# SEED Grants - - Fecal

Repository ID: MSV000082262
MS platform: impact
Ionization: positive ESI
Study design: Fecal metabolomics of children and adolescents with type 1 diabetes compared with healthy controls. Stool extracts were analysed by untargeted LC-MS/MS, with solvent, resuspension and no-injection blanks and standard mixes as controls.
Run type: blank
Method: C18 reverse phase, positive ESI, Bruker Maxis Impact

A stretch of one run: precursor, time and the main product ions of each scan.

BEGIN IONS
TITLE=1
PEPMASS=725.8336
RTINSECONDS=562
115.0758 1
117.0903 1
157.1199 1
186.1233 1
380.2419 1
380.7486 1
389.2546 1
409.2653 2
409.7711 1
438.2916 2
438.7970 1
447.2932 1
467.3052 1
467.8085 1
496.3311 2
496.8300 1
505.3308 1
525.3535 1
554.3678 1
554.8697 1
563.3763 1
583.3923 1
621.4207 1
622.4206 1
679.4597 1
680.4591 1
723.9962 1
725.8336 100
END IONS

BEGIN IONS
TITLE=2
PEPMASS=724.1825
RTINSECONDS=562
175.1332 31
233.1752 25
313.1950 25
342.2185 26
351.2234 28
371.2345 29
380.2452 91
389.2538 40
409.2680 79
409.7667 32
438.2934 62
438.7863 36
447.2891 49
467.3069 100
467.8081 57
496.3282 70
497.3323 28
505.3292 30
525.3498 34
525.8477 46
554.3712 45
563.3766 44
583.3953 49
612.4135 27
621.4086 34
679.4581 62
680.4613 25
END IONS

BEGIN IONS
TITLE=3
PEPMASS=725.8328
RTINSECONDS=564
117.0907 1
186.1260 1
351.2240 1
380.2449 1
389.2494 1
409.2672 2
409.7735 1
438.2866 2
447.2897 2
467.3105 2
467.8088 1
496.3311 1
496.8373 1
505.3307 1
525.3490 1
554.3728 1
563.3819 1
583.3961 1
583.8958 1
621.4137 1
679.4609 1
680.4670 1
724.2543 1
725.8337 100
END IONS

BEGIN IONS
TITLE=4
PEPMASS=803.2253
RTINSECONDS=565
115.0764 1
117.0917 1
186.1208 1
215.1460 1
226.9505 1
380.2462 1
389.2478 1
438.2872 2
447.2926 1
467.3102 3
467.8165 2
468.3196 1
496.3295 2
496.8306 1
497.3387 1
525.3522 1
525.8539 1
554.3721 1
583.3877 1
621.4230 2
641.4276 1
795.5530 1
800.5366 1
800.7500 2
800.9583 1
801.1400 1
801.5037 1
803.2234 100
END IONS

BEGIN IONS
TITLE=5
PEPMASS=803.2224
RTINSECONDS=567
117.0901 1
226.9543 2
351.2273 1
380.2448 2
389.2437 1
409.2715 2
409.7706 2
438.2883 2
438.7904 1
447.2918 2
467.3145 2
467.8144 2
496.3380 2
496.8280 1
525.3546 2
525.8473 1
526.3581 1
554.3672 1
563.3721 1
583.3930 1
612.4197 1
737.4975 1
738.4949 1
795.5371 1
800.7308 1
800.9385 1
801.4854 1
803.2244 100
END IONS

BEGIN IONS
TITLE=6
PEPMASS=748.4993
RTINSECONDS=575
226.9509 4
725.4992 99
725.8330 100
726.1668 74
726.5039 34
726.8350 20
727.1693 3
744.8430 9
745.1808 14
745.5145 11
745.8512 5
END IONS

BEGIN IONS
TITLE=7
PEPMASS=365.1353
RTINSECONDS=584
90.9771 100
158.9645 49
184.8900 5
226.9484 17
300.8814 6
365.1343 57
END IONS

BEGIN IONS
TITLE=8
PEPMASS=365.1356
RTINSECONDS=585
90.9767 100
105.0349 5
158.9634 69
161.0161 5
184.8872 6
226.9525 23
243.0973 5
300.8853 11
363.2181 4
365.1368 84
END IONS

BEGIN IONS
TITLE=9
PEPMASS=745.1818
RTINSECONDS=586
226.9500 8
265.9686 3
409.2616 5
725.4984 86
725.8335 100
726.1687 50
726.5009 23
726.8451 7
745.1823 84
END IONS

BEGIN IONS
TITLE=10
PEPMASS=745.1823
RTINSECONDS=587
158.9641 3
226.9525 8
265.9616 5
409.2705 5
725.4999 78
725.8342 90
726.1700 51
726.5027 30
726.8353 9
727.5065 4
742.4885 3
745.1816 100
END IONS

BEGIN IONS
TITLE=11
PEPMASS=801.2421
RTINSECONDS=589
226.9531 75
265.9617 31
362.9241 31
380.2448 39
389.2491 47
409.2679 55
438.2877 96
447.2944 37
467.3072 100
467.8128 32
496.3313 54
496.8344 73
505.3323 33
525.3476 36
554.3690 71
554.8807 48
563.3726 30
583.3940 29
584.3967 29
612.4055 41
641.4369 51
679.4542 30
737.5003 62
795.5458 55
797.5352 33
797.8794 33
798.0358 30
798.5673 32
END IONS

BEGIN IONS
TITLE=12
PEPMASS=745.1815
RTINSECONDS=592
158.9645 3
175.1352 1
226.9510 6
265.9598 3
438.2830 3
447.2971 2
467.3147 4
496.8380 2
525.8538 2
641.4420 2
725.4253 2
725.4976 38
725.8356 45
726.1677 22
726.5019 15
726.8322 4
727.1737 2
732.3197 2
733.4911 1
737.4935 2
742.0981 2
745.1812 100
END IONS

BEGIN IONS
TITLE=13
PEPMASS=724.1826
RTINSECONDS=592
158.9649 53
175.1339 48
186.1258 53
380.2449 89
389.2506 59
390.8566 38
409.2628 65
409.7645 40
438.2852 73
438.7874 70
447.2930 40
467.3134 100
467.8106 44
496.3294 67
505.3402 52
525.3496 60
554.3735 44
554.8726 45
612.4182 38
621.4222 45
679.4693 45
720.4947 80
END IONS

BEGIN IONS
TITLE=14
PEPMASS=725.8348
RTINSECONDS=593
117.0890 1
157.1021 1
186.1240 1
226.9473 1
320.8607 1
371.2387 1
380.2434 1
389.2506 1
409.2646 1
409.7711 1
438.2917 2
438.7890 1
447.2903 1
467.3062 2
496.3278 1
496.8345 1
505.3349 1
525.3547 1
554.3717 1
563.3702 1
679.4584 1
709.9992 1
723.9990 2
724.2511 2
725.8334 100
END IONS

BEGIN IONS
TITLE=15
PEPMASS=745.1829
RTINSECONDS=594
158.9633 3
226.9533 4
265.9615 4
380.7479 1
389.2498 1
409.2656 3
409.7684 1
438.2888 1
466.2993 1
467.3064 2
496.3326 2
505.3368 1
554.3767 1
554.8645 1
724.4989 1
725.4982 27
725.7725 2
725.8324 31
726.1678 19
726.5052 7
726.8410 2
733.0797 1
733.3031 1
736.5120 1
737.5031 2
741.8900 1
742.1068 1
745.1813 100
END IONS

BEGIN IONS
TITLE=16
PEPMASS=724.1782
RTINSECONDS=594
117.0951 49
157.1011 50
186.1248 74
226.9500 62
322.2016 39
380.2525 49
389.2531 74
409.2690 89
438.2823 100
438.7936 71
447.2959 71
467.3091 100
468.3105 50
496.3226 88
496.8333 43
505.3333 66
525.8574 46
554.3768 39
563.3815 41
621.4185 50
679.4521 65
720.4953 67
721.4660 50
722.5026 42
END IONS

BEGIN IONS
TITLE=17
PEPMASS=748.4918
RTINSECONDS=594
725.4980 21
725.8322 20
726.1677 11
726.5025 9
744.8453 66
745.1794 100
745.5156 73
745.8518 33
746.1844 12
746.5200 4
END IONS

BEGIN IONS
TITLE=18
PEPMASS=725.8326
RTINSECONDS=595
157.1087 1
175.1314 1
216.9238 1
226.9497 1
233.1743 1
351.2274 1
380.2504 1
389.2445 1
409.2672 2
409.7701 1
438.2822 1
438.7908 1
447.2891 1
458.8441 1
467.3102 1
496.3286 1
505.3368 1
525.3560 1
554.3724 1
563.3696 1
723.9984 2
724.2564 2
725.8332 100
END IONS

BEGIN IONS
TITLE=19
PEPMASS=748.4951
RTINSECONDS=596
725.4984 16
725.8309 17
726.1666 12
726.5034 7
744.8440 66
745.1817 100
745.5153 76
745.8491 39
746.1852 12
746.5193 3
END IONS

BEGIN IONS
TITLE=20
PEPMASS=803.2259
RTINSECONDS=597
90.9773 1
117.0914 1
158.9645 1
226.9509 1
313.2000 1
380.2445 1
389.2524 1
409.2685 1
438.2892 2
438.7885 1
447.2953 1
467.3111 2
467.8112 1
496.3310 2
525.3508 2
554.3673 1
554.8702 1
583.3944 1
612.9160 1
679.4648 1
737.5016 1
795.5566 1
800.3334 1
800.5363 1
800.7313 1
800.9378 1
801.1305 1
803.2242 100
END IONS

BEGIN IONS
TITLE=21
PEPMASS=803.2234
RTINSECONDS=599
117.0908 1
175.1317 1
226.9490 2
380.2455 1
409.2662 2
409.7705 1
438.2845 2
438.7893 1
447.2940 1
467.3066 1
467.8063 1
496.3333 2
496.8271 1
525.3470 1
525.8557 1
554.3681 1
554.8774 1
583.3948 1
612.4203 1
679.4630 1
745.1821 1
792.1302 1
795.5467 1
800.5361 1
800.7335 1
800.9244 1
801.1334 1
803.2229 100
END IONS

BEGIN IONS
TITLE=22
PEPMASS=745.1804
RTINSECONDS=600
90.9765 1
186.1265 1
226.9513 2
265.9598 1
380.2435 1
389.2505 1
438.2839 2
438.7874 1
447.2911 1
467.3027 1
467.8087 1
496.3280 2
525.3538 1
554.3634 1
563.3731 1
583.3922 1
621.4261 1
679.4608 1
725.5035 5
725.7740 1
725.8304 7
726.1641 3
726.5027 3
737.5016 1
742.1011 1
742.5026 1
742.8944 1
745.1813 100
END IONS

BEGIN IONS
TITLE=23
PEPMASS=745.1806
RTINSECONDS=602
117.0882 1
175.1343 1
226.9505 1
265.9629 1
313.1979 1
380.2437 1
380.7460 1
409.2656 2
438.2919 1
447.2935 1
467.3066 2
496.3271 1
496.8278 1
525.3540 2
525.8453 1
554.3715 1
554.8810 1
563.3776 1
679.4597 1
724.5012 1
725.5013 5
725.7477 1
725.8320 5
726.1621 3
726.4971 1
736.3027 1
737.4956 1
745.1810 100
END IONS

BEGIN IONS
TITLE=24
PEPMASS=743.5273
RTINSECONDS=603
158.9639 27
186.1229 29
226.9487 84
265.9619 65
380.2485 44
389.2537 45
409.2649 45
409.7638 25
438.2919 100
438.7932 31
447.2944 39
467.3039 66
467.8116 34
496.3323 65
505.3320 31
525.3467 37
525.8481 29
583.8896 32
621.4266 27
679.4561 36
723.9913 23
724.2460 26
725.4970 78
725.8292 62
726.1647 37
727.6959 23
737.5013 56
END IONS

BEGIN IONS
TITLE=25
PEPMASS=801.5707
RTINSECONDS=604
117.0892 21
226.9534 100
380.2437 27
380.7473 17
409.2648 36
438.2896 41
438.7935 29
447.2937 31
467.3128 42
467.8147 25
496.3280 21
496.8306 29
505.3317 23
525.3536 34
554.3717 45
554.8724 24
583.8922 21
621.4228 20
737.5024 26
744.8445 64
745.1856 62
745.5166 31
745.8511 29
792.1337 21
795.5428 22
797.7974 18
797.8780 24
797.9544 21
END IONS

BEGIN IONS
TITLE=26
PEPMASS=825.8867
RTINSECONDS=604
158.9638 5
216.9214 8
226.9514 15
352.8959 4
420.8829 4
800.7443 4
802.8901 84
803.1154 3
803.2211 100
803.5579 73
803.7737 3
803.8950 42
804.2206 16
804.5519 6
809.5403 4
809.9469 4
821.5851 4
822.2357 25
822.5701 41
822.7548 4
822.8256 3
822.9034 32
823.2398 17
823.5699 6
823.9081 3
END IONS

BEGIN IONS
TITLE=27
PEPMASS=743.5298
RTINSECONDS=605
158.9658 31
215.1417 31
226.9498 76
265.9599 71
380.2477 45
389.2491 58
409.2633 39
409.7673 41
438.2874 77
438.7895 33
447.2894 41
467.3070 64
467.8063 29
496.3280 28
496.8333 41
505.3347 31
525.3498 64
525.8481 32
554.3721 27
554.8754 38
563.3764 50
621.4211 34
679.4556 29
725.4988 75
725.8311 100
726.1658 45
737.5013 36
738.5060 31
END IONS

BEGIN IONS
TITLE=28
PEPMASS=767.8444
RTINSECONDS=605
90.9766 4
158.9629 10
226.9510 50
362.9261 12
430.9151 7
725.8282 4
744.8471 82
745.0413 3
745.1805 100
745.5161 64
745.8473 25
746.1815 14
746.5222 4
END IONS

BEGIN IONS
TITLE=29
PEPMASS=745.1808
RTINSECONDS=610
226.9503 1
265.9617 1
380.2439 1
389.2516 1
409.2662 1
409.7681 1
438.2903 1
438.7925 1
447.2980 1
467.3105 1
467.8110 1
496.3325 1
505.3391 1
525.3494 1
525.8554 1
554.3679 1
563.3793 1
621.4186 1
725.4993 1
725.8312 1
726.1766 1
737.5061 1
745.1810 100
END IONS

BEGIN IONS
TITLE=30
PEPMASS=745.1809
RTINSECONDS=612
175.1309 1
226.9500 1
265.9614 1
380.2457 1
389.2466 1
409.2678 1
409.7663 1
438.2898 1
438.7924 1
447.2925 1
467.3098 1
496.3307 1
496.8280 1
525.3541 1
554.3709 1
679.4644 1
725.5016 1
737.5063 1
745.1809 100
END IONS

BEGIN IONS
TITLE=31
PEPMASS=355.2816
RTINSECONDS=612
80.9471 9
90.9763 17
158.9630 10
184.8914 4
226.9528 4
355.2822 100
END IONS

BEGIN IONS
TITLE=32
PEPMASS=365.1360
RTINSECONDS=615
90.9763 100
158.9637 64
184.8878 4
226.9498 34
243.0968 6
365.1350 62
END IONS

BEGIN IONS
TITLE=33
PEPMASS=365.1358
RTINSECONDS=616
90.9772 100
158.9629 60
159.9704 4
184.8867 5
226.9506 25
243.0993 5
365.1350 63
END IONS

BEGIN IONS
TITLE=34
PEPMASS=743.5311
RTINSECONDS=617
117.0902 55
157.1041 38
175.1329 48
226.9515 90
265.9612 90
380.2488 50
389.2515 45
409.2703 70
438.2902 80
438.7891 55
447.2894 67
467.3076 78
467.8081 57
496.3303 100
496.8356 69
505.3371 41
525.3485 51
525.8526 57
563.3757 43
583.3913 41
621.4137 35
679.4604 56
737.4973 63
END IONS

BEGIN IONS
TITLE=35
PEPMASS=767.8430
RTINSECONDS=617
158.9625 6
226.9514 31
362.9250 3
744.8465 100
745.1816 97
745.5143 77
745.8528 36
746.1856 17
746.5118 5
764.1877 5
764.5274 4
764.8662 3
END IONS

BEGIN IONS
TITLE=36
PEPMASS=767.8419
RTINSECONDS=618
158.9609 5
226.9507 25
362.9276 4
744.8452 94
745.1808 100
745.5156 65
745.8507 33
746.1868 15
746.5217 6
764.5295 5
764.8638 4
765.1968 3
END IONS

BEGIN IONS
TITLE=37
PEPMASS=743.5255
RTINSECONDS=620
186.1239 41
226.9520 100
265.9601 91
351.2274 32
371.2436 32
380.2466 77
389.2486 45
409.2693 81
409.7649 41
438.2910 94
438.7849 37
447.2956 48
467.3089 100
467.8106 65
496.3346 71
496.8318 40
505.3368 46
525.3496 90
554.8734 31
563.3741 54
583.3988 35
612.4157 42
621.4213 61
679.4615 65
724.4954 35
727.4852 34
737.5038 57
739.8392 33
END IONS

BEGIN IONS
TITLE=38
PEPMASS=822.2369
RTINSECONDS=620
158.9639 8
216.9237 5
218.9207 3
226.9529 14
362.9273 3
438.2873 4
496.3329 4
505.3406 3
583.3889 4
744.8614 3
745.1751 3
745.5159 3
802.8885 52
803.1310 4
803.2217 45
803.5623 31
803.8928 19
804.2347 6
804.5617 3
809.3331 3
809.5319 3
818.5520 4
818.7443 5
819.0645 7
819.3088 10
819.5565 8
820.0623 6
822.2360 100
END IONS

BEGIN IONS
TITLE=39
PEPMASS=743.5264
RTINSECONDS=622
117.0909 29
158.9648 34
186.1226 30
226.9505 100
265.9624 52
389.2520 60
409.2717 51
438.2848 90
438.7878 33
447.2915 50
467.3097 71
467.8104 33
496.3342 59
496.8339 51
505.3335 34
525.3467 59
525.8517 36
554.3669 42
563.3730 47
583.3942 31
621.4191 48
679.4711 54
727.6973 37
737.5060 59
739.8438 30
END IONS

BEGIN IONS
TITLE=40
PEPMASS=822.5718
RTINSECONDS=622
158.9630 3
186.1262 2
216.9218 5
226.9503 11
243.9418 2
265.9608 2
409.2606 3
438.2860 2
467.3129 2
554.3828 2
745.1722 3
745.5067 3
791.9432 2
802.8895 27
803.2234 38
803.5577 22
803.8964 10
804.2239 6
809.1313 2
809.5389 3
809.7489 3
818.7550 3
819.1595 2
819.3073 7
819.5626 4
819.8120 5
820.0589 3
822.5712 100
END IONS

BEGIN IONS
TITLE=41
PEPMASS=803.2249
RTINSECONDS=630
90.9758 2
158.9630 4
216.9225 1
226.9503 12
255.9333 1
265.9615 2
352.8956 1
362.9247 3
438.2887 1
496.3311 2
525.8580 1
554.3716 1
744.8459 10
745.1805 9
745.5146 8
745.8408 3
746.1904 2
774.1326 1
791.5276 2
791.7288 3
792.1411 1
800.3322 1
800.5425 6
800.7418 5
800.9364 5
801.1374 3
801.3428 2
803.2238 100
END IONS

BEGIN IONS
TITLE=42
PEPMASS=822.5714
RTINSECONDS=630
90.9740 1
158.9614 2
216.9254 2
218.9170 1
226.9516 6
362.9229 1
496.8326 2
505.3316 1
525.8517 1
641.4396 1
745.1637 1
764.5294 2
791.9375 2
802.8884 8
803.2214 12
803.5576 6
803.8958 4
804.2343 2
808.2952 1
809.3304 2
809.5344 1
809.7452 1
818.5449 1
819.3061 4
819.5657 2
819.8225 2
820.3092 1
822.5715 100
END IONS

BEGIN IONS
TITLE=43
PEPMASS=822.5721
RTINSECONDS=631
158.9595 2
216.9178 1
226.9497 5
352.8931 2
409.2626 1
438.2892 1
438.7919 2
467.3068 3
496.3314 1
525.3463 1
525.8516 1
554.3715 1
641.4313 1
745.1754 1
791.9424 1
802.8903 7
803.2230 8
803.5601 7
803.8928 3
808.5480 1
809.3479 2
809.5402 3
819.0546 1
819.3115 2
819.5664 3
819.8085 2
820.0671 1
822.5703 100
END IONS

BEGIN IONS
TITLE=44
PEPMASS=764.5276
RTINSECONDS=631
158.9655 4
216.9204 8
226.9509 15
744.8446 76
745.1832 100
745.5153 62
745.8508 23
746.1865 9
746.5142 5
761.0251 5
762.5144 6
762.7072 3
764.5275 55
END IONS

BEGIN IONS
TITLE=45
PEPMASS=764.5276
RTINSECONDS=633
158.9660 6
216.9227 8
218.9188 5
226.9504 22
352.8998 3
744.8459 91
745.1790 100
745.5158 65
745.8519 31
746.1799 13
746.5153 5
761.0187 4
761.2821 5
762.5161 4
762.9113 5
764.5287 86
END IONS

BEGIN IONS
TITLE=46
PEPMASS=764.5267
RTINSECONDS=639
90.9762 1
117.0911 1
158.9633 3
216.9220 4
218.9207 2
226.9508 9
352.8977 1
354.8940 1
362.9238 1
409.2708 2
438.2857 1
438.7955 1
467.3066 2
496.8309 1
554.3723 1
736.3004 1
737.4958 2
744.8441 19
745.1849 20
745.5179 13
745.8466 6
746.1814 2
761.0239 1
762.3144 1
762.5148 1
762.7060 3
762.9125 2
764.5283 100
END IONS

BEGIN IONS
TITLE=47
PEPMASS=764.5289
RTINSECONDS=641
158.9643 2
216.9202 3
218.9199 1
226.9503 7
352.8964 1
354.8925 1
362.9272 1
409.2636 1
438.2941 1
438.7940 1
467.3091 1
496.3318 1
525.3573 1
583.3905 1
679.4631 1
737.4935 1
744.8452 12
745.1802 13
745.5154 8
745.8444 3
746.1759 2
753.7016 1
761.0213 1
762.3085 1
762.5118 2
762.7137 1
762.9059 1
764.5279 100
END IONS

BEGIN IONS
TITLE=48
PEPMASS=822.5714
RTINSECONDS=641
90.9759 1
158.9659 1
216.9237 1
226.9522 4
265.9553 1
438.2889 1
467.3044 1
496.3260 1
496.8294 1
525.3514 1
525.8461 1
554.3722 1
641.9361 1
764.1935 1
764.5275 2
791.9375 1
792.1427 1
802.8923 2
803.2323 2
803.5563 2
803.8840 1
808.5453 1
809.3404 1
819.0646 1
819.3082 1
819.5528 1
819.8026 1
822.5696 100
END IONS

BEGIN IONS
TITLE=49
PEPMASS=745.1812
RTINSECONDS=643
90.9775 1
129.9869 1
158.9655 2
186.1219 1
197.9749 1
216.9247 1
226.9500 4
265.9617 5
294.9415 1
313.1954 1
362.9262 1
380.7485 1
409.2698 2
438.2893 1
467.3011 1
496.3245 1
496.8383 1
505.3357 1
525.3477 1
525.8593 1
554.8660 1
621.4269 1
724.4974 1
732.1677 1
735.8926 1
736.0995 1
736.3025 1
745.1800 100
END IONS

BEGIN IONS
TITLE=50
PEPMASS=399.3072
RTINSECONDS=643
90.9766 4
129.9872 13
399.3068 100
END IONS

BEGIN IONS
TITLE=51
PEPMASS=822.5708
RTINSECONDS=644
216.9203 1
226.9519 4
265.9629 1
352.9022 1
409.2654 2
438.2973 1
467.3112 1
467.8109 1
496.3318 1
525.3525 1
554.3625 1
554.8763 1
670.4577 1
737.5119 1
764.1898 2
764.5298 3
764.8643 1
791.9300 1
792.1320 1
802.8804 1
803.2273 2
803.5483 1
808.5658 1
809.3386 1
809.5453 1
819.3072 2
819.5611 1
822.5708 100
END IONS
